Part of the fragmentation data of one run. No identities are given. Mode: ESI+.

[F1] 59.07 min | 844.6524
  184.0660 | 12.7
  397.2158 | 4.5
  658.6750 | 3.1
  659.7125 | 100.0
  661.6345 | 1.8
  682.9800 | 1.3
  703.7416 | 11.4
  721.4568 | 14.8
  784.6726 | 2.2
  785.6318 | 22.5
  786.6866 | 23.0
  801.5839 | 12.4
  802.4664 | 1.8
  826.7944 | 5.9

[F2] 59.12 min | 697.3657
  305.3374 | 17.5
  323.3547 | 100.0
  340.0837 | 26.4
  573.7921 | 1.2
  678.0999 | 2.0
  679.0052 | 3.6
  680.3483 | 64.7

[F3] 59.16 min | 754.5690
  361.3405 | 4.0
  362.3497 | 7.1
  363.3404 | 4.3
  390.3910 | 1.8
  392.3852 | 18.6
  393.3816 | 27.7
  394.3755 | 15.0
  613.6776 | 100.0
  695.6155 | 6.5
  735.7394 | 1.9
  736.7056 | 6.8

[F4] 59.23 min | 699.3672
  137.0486 | 2.2
  153.1302 | 1.8
  179.1110 | 2.5
  305.3620 | 10.4
  306.2666 | 5.2
  323.3190 | 88.0
  324.3257 | 30.5
  325.3442 | 40.7
  340.1324 | 16.3
  341.1267 | 8.3
  342.0208 | 12.8
  680.5745 | 5.4
  682.3199 | 100.0
  683.2753 | 2.3

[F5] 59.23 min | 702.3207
  95.0852 | 3.9
  97.1011 | 3.2
  109.1010 | 3.2
  121.1013 | 3.6
  135.1171 | 2.3
  184.0731 | 2.8
  265.2525 | 2.3
  266.2844 | 8.6
  311.2579 | 14.7
  313.2742 | 13.1
  339.2894 | 100.0
  364.2617 | 13.1
  392.2947 | 2.5
  702.3218 | 20.0

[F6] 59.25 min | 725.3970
  361.4125 | 10.3
  362.3774 | 8.5
  364.3976 | 44.5
  365.3291 | 25.9
  584.6346 | 8.1
  599.8752 | 15.3
  600.6555 | 100.0
  601.7404 | 39.2
  605.6900 | 7.7
  627.7153 | 52.8
  666.5596 | 81.0
  681.5913 | 76.0
  682.6290 | 40.2
  707.6617 | 11.7

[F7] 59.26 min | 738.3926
  183.9808 | 16.9
  184.9819 | 14.2
  186.0918 | 7.7
  361.3606 | 33.5
  378.3921 | 100.0
  400.3172 | 7.5
  597.6408 | 9.5
  613.6521 | 10.2
  614.6921 | 42.4
  640.5505 | 7.2
  679.5909 | 23.8
  695.6047 | 93.9
  720.6680 | 27.6
  721.6914 | 14.4

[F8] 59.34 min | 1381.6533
  745.7166 | 6.2
  755.6166 | 5.8
  760.9120 | 5.9
  985.9578 | 7.9
  1000.8689 | 7.8
  1015.9000 | 100.0
  1016.9425 | 16.3
  1044.2767 | 9.1
  1162.5936 | 14.7
  1178.0342 | 62.7
  1178.9988 | 33.8
  1255.1104 | 8.6
  1346.0685 | 31.5

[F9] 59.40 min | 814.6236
  183.9863 | 100.0
  185.0028 | 23.4
  186.0150 | 5.9
  367.2569 | 1.1
  629.6669 | 10.3
  691.5498 | 3.4
  727.6793 | 1.2
  754.7813 | 1.7
  755.6412 | 6.6
  771.6480 | 1.7
  795.9273 | 1.0
  796.8205 | 1.8

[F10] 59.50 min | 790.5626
  124.9999 | 1.9
  164.0082 | 3.9
  167.9799 | 2.5
  184.0735 | 100.0
  185.0771 | 28.3
  186.0779 | 22.2
  187.0813 | 3.8
  262.2532 | 12.8
  264.2687 | 12.9
  506.2626 | 3.6
  610.5871 | 2.0
  649.5165 | 5.0
  731.5000 | 5.0
  747.4946 | 2.9

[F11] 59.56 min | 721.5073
  95.0855 | 2.6
  97.1008 | 1.5
  109.1012 | 2.3
  111.1165 | 1.1
  123.1168 | 1.5
  125.0000 | 1.8
  184.0737 | 100.0
  185.0772 | 16.8
  186.0780 | 6.6
  239.2397 | 1.0
  371.0472 | 68.8
  408.4139 | 1.1
  579.5356 | 2.2
  580.5392 | 29.0

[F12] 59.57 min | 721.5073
  184.0079 | 30.9
  185.0387 | 4.2
  186.0881 | 1.8
  371.0648 | 68.0
  579.6671 | 11.1
  580.6270 | 100.0
  597.6618 | 3.5
  606.7554 | 1.4
  702.9742 | 1.1
  703.8530 | 3.1
  704.8680 | 1.0

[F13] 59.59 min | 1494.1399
  605.6675 | 75.6
  606.6863 | 100.0
  607.7935 | 37.8
  732.8106 | 2.7
  734.0522 | 5.5
  734.8043 | 47.1
  746.6698 | 34.6
  747.6976 | 56.9
  748.7530 | 37.7
  760.6987 | 36.8
  762.9210 | 5.5
  774.7643 | 6.9
  775.8275 | 2.6
  1435.2915 | 5.7

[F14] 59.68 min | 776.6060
  120.9663 | 1.9
  145.9970 | 1.2
  146.9819 | 1.2
  164.0082 | 4.8
  184.0735 | 100.0
  185.0770 | 23.4
  186.0777 | 8.4
  385.2748 | 1.1
  613.5544 | 3.0
  635.5358 | 5.4
  652.5354 | 1.5
  733.5124 | 14.0

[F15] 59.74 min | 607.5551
  247.1983 | 4.9
  248.1857 | 4.6
  250.2310 | 2.1
  265.1974 | 22.8
  266.2095 | 21.8
  267.2237 | 10.0
  268.2164 | 8.8
  321.2695 | 2.5
  322.3120 | 4.8
  495.3222 | 11.8
  532.6048 | 4.4
  533.6555 | 2.5
  551.3544 | 100.0
  589.6057 | 3.2

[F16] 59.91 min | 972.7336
  184.0731 | 16.2
  256.9575 | 5.7
  276.0573 | 5.4
  527.3426 | 5.5
  596.7724 | 5.0
  698.0864 | 4.6
  728.9677 | 6.4
  859.9633 | 5.5
  972.7195 | 100.0

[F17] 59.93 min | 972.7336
  264.3181 | 1.8
  612.7220 | 3.6
  630.0965 | 4.4
  630.8163 | 50.3
  648.7161 | 11.0
  792.3135 | 1.2
  792.9299 | 3.1
  810.8002 | 8.0
  826.0154 | 1.2
  835.6985 | 1.4
  912.8453 | 2.1
  913.7228 | 1.2
  954.8712 | 100.0
  955.5856 | 2.0

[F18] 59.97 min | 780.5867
  264.2349 | 3.2
  387.3292 | 7.5
  388.3284 | 12.8
  389.3144 | 8.0
  390.3044 | 8.5
  391.4058 | 3.9
  392.3282 | 27.6
  393.3320 | 33.7
  394.3118 | 16.9
  599.6716 | 8.6
  600.6675 | 2.7
  639.6454 | 100.0
  721.4928 | 7.6
  762.6481 | 10.3

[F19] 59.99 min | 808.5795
  184.0531 | 11.3
  603.6682 | 1.2
  625.6710 | 21.8
  667.7546 | 2.0
  748.9244 | 9.9
  749.6960 | 100.0
  750.7440 | 1.0
  765.6201 | 1.9

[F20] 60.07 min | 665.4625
  495.2551 | 1.3
  496.2677 | 4.8
  497.2692 | 5.0
  551.3305 | 3.9
  552.3328 | 38.3
  553.3357 | 76.3
  607.3976 | 1.3
  608.3949 | 27.3
  609.3980 | 100.0

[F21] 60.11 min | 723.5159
  135.1155 | 2.9
  146.9818 | 100.0
  184.0735 | 78.8
  185.0769 | 25.4
  186.0777 | 11.4
  187.0816 | 2.6
  214.7991 | 2.6
  314.7173 | 3.0
  340.0042 | 10.6
  577.5182 | 32.7
  598.5522 | 18.7
  599.4998 | 36.9
  622.4050 | 2.7
  699.8508 | 2.7

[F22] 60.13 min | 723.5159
  184.0678 | 4.7
  467.3083 | 2.0
  577.6718 | 2.9
  582.7756 | 2.1
  598.8104 | 15.0
  599.5807 | 100.0
  600.5449 | 2.8
  625.5582 | 2.4
  664.6559 | 8.0
  665.6751 | 3.9
  678.6976 | 3.6
  681.6784 | 3.9
  705.5862 | 4.0
  706.4686 | 14.1

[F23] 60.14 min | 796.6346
  184.0280 | 38.4
  184.9577 | 2.4
  613.6658 | 9.9
  655.7057 | 100.0
  737.6493 | 49.6

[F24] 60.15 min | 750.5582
  124.9999 | 1.3
  146.9819 | 4.2
  164.0084 | 1.4
  184.0735 | 100.0
  185.0771 | 24.0
  186.0778 | 10.1
  361.2728 | 1.5
  387.2894 | 1.9
  604.5371 | 2.4
  626.5182 | 4.0
  707.4938 | 2.8

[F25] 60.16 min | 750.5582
  184.0097 | 100.0
  185.0045 | 22.2
  364.3397 | 31.4
  387.4228 | 15.0
  390.4356 | 37.6
  392.4504 | 11.2
  607.6714 | 18.6
  608.6747 | 11.7
  609.6815 | 49.8
  625.7125 | 15.1
  626.6350 | 57.7
  663.6057 | 10.7
  707.6443 | 17.9
  732.7324 | 18.6

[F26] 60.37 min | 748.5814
  184.0143 | 65.4
  185.0209 | 3.6
  364.2818 | 2.7
  385.3210 | 1.0
  605.6525 | 8.3
  606.6750 | 16.7
  607.6556 | 100.0
  624.7260 | 4.8

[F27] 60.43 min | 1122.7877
  264.2746 | 3.0
  600.7224 | 7.0
  614.7692 | 2.0
  618.6658 | 90.2
  636.0851 | 3.0
  636.8508 | 12.1
  780.7762 | 14.6
  796.7596 | 3.2
  798.6254 | 2.4
  942.7497 | 21.1
  959.5234 | 1.9
  960.8378 | 19.8
  1104.3375 | 6.3
  1104.9557 | 100.0

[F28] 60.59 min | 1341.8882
  632.7814 | 13.0
  634.0052 | 24.3
  634.7972 | 40.2
  814.9816 | 15.1
  817.8115 | 19.3
  958.9881 | 23.1
  976.9569 | 17.6
  998.7951 | 15.1
  1120.9602 | 23.7
  1137.8264 | 18.3
  1138.9064 | 27.0
  1276.5621 | 18.7
  1279.0817 | 23.2
  1324.0635 | 100.0

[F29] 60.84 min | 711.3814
  165.1366 | 1.3
  263.2614 | 1.3
  319.3332 | 18.9
  337.3162 | 100.0
  340.0260 | 23.0
  563.7706 | 1.4
  564.6864 | 9.6
  565.7104 | 3.5
  586.6784 | 15.6
  587.6713 | 4.3
  665.6623 | 2.3
  666.6823 | 5.0
  693.3814 | 12.2
  694.3943 | 53.9

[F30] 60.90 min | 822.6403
  184.0065 | 94.6
  185.0331 | 6.7
  185.9771 | 1.2
  508.5099 | 1.9
  639.7094 | 18.2
  681.6747 | 60.9
  763.6064 | 100.0
  764.2633 | 2.8
  779.6876 | 1.4

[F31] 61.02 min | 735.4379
  183.9933 | 100.0
  184.9353 | 8.6
  265.2968 | 1.1
  321.9856 | 14.8
  361.3957 | 21.5
  378.0301 | 1.4
  379.3867 | 57.3
  589.6350 | 2.4
  594.6253 | 1.3
  610.7590 | 1.1
  611.6826 | 2.2
  716.7936 | 1.7
  717.7860 | 6.9
  718.4871 | 18.6

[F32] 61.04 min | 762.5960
  184.0202 | 100.0
  184.9621 | 12.9
  186.0314 | 3.4
  294.2725 | 13.1
  296.3008 | 1.1
  621.7253 | 3.6
  663.6085 | 1.1
  744.7542 | 1.1

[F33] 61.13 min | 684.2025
  149.0450 | 33.1
  221.0846 | 50.5
  223.0638 | 7.4
  225.0432 | 33.9
  239.0952 | 18.1
  281.0513 | 18.8
  285.0098 | 23.0
  299.0620 | 16.5
  341.0180 | 100.0
  355.0704 | 76.1
  359.0288 | 98.3
  400.9852 | 16.7
  429.0888 | 44.8
  475.0036 | 8.4

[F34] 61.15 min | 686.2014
  149.0449 | 29.9
  221.0846 | 49.0
  341.0178 | 57.1
  342.0183 | 35.1
  343.0155 | 69.1
  355.0703 | 64.6
  356.0708 | 34.7
  357.0677 | 70.4
  359.0288 | 61.7
  360.0292 | 37.3
  361.0261 | 68.8
  429.0885 | 48.1
  430.0896 | 36.8
  431.0873 | 100.0

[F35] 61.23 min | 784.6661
  124.9996 | 1.1
  146.9819 | 11.7
  184.0736 | 100.0
  264.2688 | 4.9
  391.3150 | 1.5
  579.5343 | 4.6
  600.5047 | 1.3
  601.5158 | 10.5
  725.5048 | 8.7

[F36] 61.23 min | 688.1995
  149.0450 | 48.7
  221.0847 | 42.7
  223.0803 | 35.8
  225.0435 | 33.1
  342.0181 | 33.0
  343.0157 | 100.0
  344.0155 | 37.7
  345.0148 | 37.3
  357.0677 | 62.8
  359.0326 | 36.7
  360.0294 | 37.6
  361.0266 | 99.7
  362.0264 | 39.2
  363.0240 | 39.4

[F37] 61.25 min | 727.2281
  244.0752 | 5.0
  414.2847 | 8.1
  415.3206 | 6.0
  475.4786 | 4.7
  586.6548 | 6.1
  601.6328 | 5.1
  602.6414 | 19.7
  603.6060 | 12.8
  667.6333 | 31.1
  668.6389 | 13.3
  683.6046 | 100.0
  684.5709 | 39.7
  708.7692 | 12.1
  709.7217 | 10.2

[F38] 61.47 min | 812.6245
  184.0086 | 100.0
  185.0088 | 5.8
  627.6033 | 2.3
  628.6169 | 6.6
  629.5909 | 2.2
  671.7004 | 1.3
  751.7944 | 5.5
  752.6083 | 37.1
  753.6041 | 12.5
  793.7204 | 7.3
  794.7324 | 7.3

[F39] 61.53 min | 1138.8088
  615.6937 | 2.1
  616.7014 | 2.2
  632.6687 | 17.6
  633.6919 | 29.9
  634.8046 | 32.1
  651.7495 | 4.5
  652.7417 | 5.8
  795.8342 | 2.6
  796.8396 | 7.0
  957.8445 | 3.6
  958.9222 | 15.6
  976.0259 | 3.8
  976.8600 | 11.6
  1120.8440 | 100.0

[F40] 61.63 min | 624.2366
  147.0658 | 5.8
  149.0451 | 31.1
  167.0558 | 4.7
  207.0327 | 10.2
  209.0119 | 3.1
  221.0847 | 100.0
  225.0433 | 49.0
  239.0953 | 38.9
  281.0515 | 24.4
  295.1034 | 62.6
  299.0622 | 21.1
  313.1141 | 6.3
  355.0706 | 7.9
  369.1223 | 28.8

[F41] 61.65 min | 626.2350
  149.0452 | 52.6
  221.0848 | 100.0
  222.0852 | 28.7
  223.0812 | 41.9
  225.0434 | 70.0
  226.0434 | 18.2
  227.0396 | 25.9
  239.0955 | 39.3
  281.0515 | 22.1
  283.0488 | 15.4
  295.1036 | 26.9
  297.1011 | 22.2
  299.0623 | 18.8
  301.0596 | 16.0

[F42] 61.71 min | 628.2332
  221.1014 | 20.6
  222.1176 | 12.8
  223.1074 | 29.6
  295.1429 | 13.5
  296.1844 | 12.5
  297.1556 | 33.8
  298.1603 | 14.0
  299.1576 | 13.0
  341.3791 | 62.8
  342.4058 | 15.2
  371.2136 | 32.2
  372.2194 | 18.5
  373.2138 | 23.8
  611.1863 | 100.0

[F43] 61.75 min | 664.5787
  287.2980 | 2.9
  288.3567 | 6.2
  341.3730 | 22.5
  342.3844 | 39.5
  343.3615 | 23.4
  362.4477 | 5.0
  363.3746 | 4.0
  551.4918 | 3.7
  552.4705 | 15.6
  607.6764 | 13.3
  608.5324 | 100.0
  629.6837 | 18.9
  646.7294 | 14.3
  647.7101 | 87.9

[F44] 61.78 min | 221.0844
  104.0628 | 20.6
  109.1279 | 15.8
  123.1084 | 16.8
  137.1465 | 18.1
  159.1804 | 12.0
  161.0079 | 17.9
  164.1876 | 13.8
  165.1357 | 100.0
  175.1336 | 24.4
  179.1378 | 17.6
  193.0251 | 12.0
  203.1833 | 83.2
  204.2530 | 22.1
  207.0972 | 78.5

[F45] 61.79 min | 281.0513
  127.0852 | 7.2
  137.1256 | 10.8
  166.1786 | 6.3
  168.0634 | 5.8
  179.0904 | 6.3
  193.2411 | 5.4
  207.1913 | 11.2
  221.0598 | 31.0
  235.2645 | 22.8
  239.1725 | 12.3
  245.2056 | 13.3
  262.2601 | 8.0
  263.2262 | 100.0
  266.9564 | 10.1

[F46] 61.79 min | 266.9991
  223.9786 | 21.0
  224.9791 | 100.0

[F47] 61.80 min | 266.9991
  94.9794 | 7.9
  125.1563 | 8.7
  159.1165 | 11.4
  169.0987 | 20.5
  175.1058 | 14.4
  206.0879 | 12.3
  207.1298 | 9.0
  209.1936 | 14.4
  211.1764 | 14.3
  225.1181 | 11.7
  239.2199 | 14.7
  248.3027 | 9.6
  249.2072 | 100.0
  250.2208 | 7.6

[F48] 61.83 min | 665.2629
  283.3225 | 20.1
  343.3055 | 8.9
  381.4493 | 10.6
  542.5260 | 11.2
  553.4440 | 11.3
  554.5114 | 11.9
  608.4734 | 14.4
  609.5076 | 67.5
  610.4641 | 92.1
  630.5629 | 10.1
  631.6295 | 9.1
  647.7159 | 38.7
  648.6528 | 100.0
  649.6194 | 44.6

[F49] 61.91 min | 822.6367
  184.0426 | 100.0
  510.6046 | 1.2
  639.6517 | 4.4
  681.7238 | 8.3
  762.7510 | 13.0
  763.7120 | 35.2

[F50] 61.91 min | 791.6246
  125.0000 | 3.1
  184.0735 | 100.0
  185.0771 | 32.3
  186.0778 | 21.4
  187.0811 | 2.3

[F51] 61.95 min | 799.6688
  184.0054 | 100.0
  185.0012 | 3.9
  185.9570 | 1.3
  504.4004 | 1.6
  657.7701 | 3.8
  658.6990 | 26.6
  675.5954 | 1.2
  739.5477 | 4.7
  740.5745 | 2.6
  780.9467 | 1.1
  781.7641 | 20.3

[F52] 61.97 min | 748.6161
  184.0493 | 100.0
  185.0208 | 21.4
  186.1090 | 7.1
  364.3210 | 2.8
  385.4202 | 1.1
  605.7586 | 1.4
  606.7119 | 1.9
  607.6925 | 17.2
  624.7194 | 4.9
  730.6510 | 1.8

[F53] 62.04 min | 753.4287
  361.3461 | 7.7
  362.2888 | 6.7
  392.3077 | 38.3
  393.3165 | 29.3
  414.2605 | 14.3
  612.6977 | 7.9
  627.6037 | 6.2
  628.6268 | 72.0
  629.6496 | 33.3
  694.5870 | 6.1
  709.5649 | 100.0
  710.5760 | 58.2
  734.6982 | 5.9
  735.6204 | 15.1

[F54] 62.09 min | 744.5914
  184.0423 | 100.0
  406.4923 | 1.6
  430.5297 | 1.3
  480.4875 | 1.9
  504.5275 | 5.7
  603.6451 | 42.1
  683.7844 | 1.2
  684.6830 | 11.8
  685.7129 | 9.8
  726.8461 | 3.2

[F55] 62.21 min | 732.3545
  184.0619 | 45.9
  184.9246 | 1.1
  340.3710 | 3.5
  341.4084 | 2.2
  392.4005 | 10.6
  393.3909 | 16.3
  394.3604 | 8.2
  590.7435 | 1.2
  591.7025 | 100.0
  592.4032 | 1.5
  713.7392 | 3.6
  714.8144 | 5.5

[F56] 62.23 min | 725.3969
  237.2823 | 1.9
  333.3713 | 25.7
  340.0126 | 23.1
  349.9803 | 1.3
  351.3541 | 100.0
  601.6599 | 2.1
  666.7402 | 1.2
  706.4240 | 2.0
  707.9037 | 14.9
  708.5445 | 30.5

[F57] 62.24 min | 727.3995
  263.1819 | 3.5
  340.1198 | 14.2
  341.1614 | 12.5
  342.0744 | 16.1
  351.3607 | 100.0
  352.4246 | 74.2
  440.2296 | 3.4
  453.5194 | 4.2
  580.7178 | 3.3
  682.6498 | 6.5
  691.8904 | 5.6
  708.5709 | 11.8
  709.6329 | 32.1
  710.5146 | 79.3

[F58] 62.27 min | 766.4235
  98.9843 | 1.1
  121.1012 | 1.4
  124.9999 | 6.1
  127.0035 | 1.3
  146.9818 | 6.9
  184.0736 | 100.0
  185.0771 | 22.5
  186.0779 | 21.3
  187.0815 | 4.0
  252.2686 | 2.5
  264.2688 | 9.9
  279.2705 | 1.4
  282.2798 | 1.1
  668.4686 | 1.7

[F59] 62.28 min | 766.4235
  184.0195 | 50.9
  184.9870 | 20.0
  186.1219 | 11.7
  264.3001 | 9.1
  378.3841 | 10.4
  406.4219 | 7.2
  586.7906 | 16.7
  604.8116 | 7.8
  625.6158 | 55.2
  668.7070 | 16.7
  707.6234 | 100.0
  708.3600 | 4.9
  723.6962 | 14.3
  749.6893 | 7.3

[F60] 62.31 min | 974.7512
  614.6461 | 3.0
  632.7598 | 75.0
  650.7469 | 11.7
  651.7690 | 1.0
  794.8155 | 4.2
  812.1400 | 1.2
  812.8868 | 2.1
  956.8855 | 100.0
  957.6148 | 1.4

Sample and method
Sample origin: Homo sapiens
Instrument: LTQ Orbitrap Velos
Preparation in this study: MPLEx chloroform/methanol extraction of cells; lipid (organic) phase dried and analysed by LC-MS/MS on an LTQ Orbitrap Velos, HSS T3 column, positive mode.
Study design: Primary human lung fibroblasts were infected with recombinant MERS coronavirus (icMERS-CoV) or mock-infected, and cells were collected over a 0 to 48 h time course for lipidomics. The design compares infected with time-matched mock cells, with five replicates per condition.
Material: primary lung fibroblasts
Treatment: icMERS-CoV infection
Time: 12 h
Method: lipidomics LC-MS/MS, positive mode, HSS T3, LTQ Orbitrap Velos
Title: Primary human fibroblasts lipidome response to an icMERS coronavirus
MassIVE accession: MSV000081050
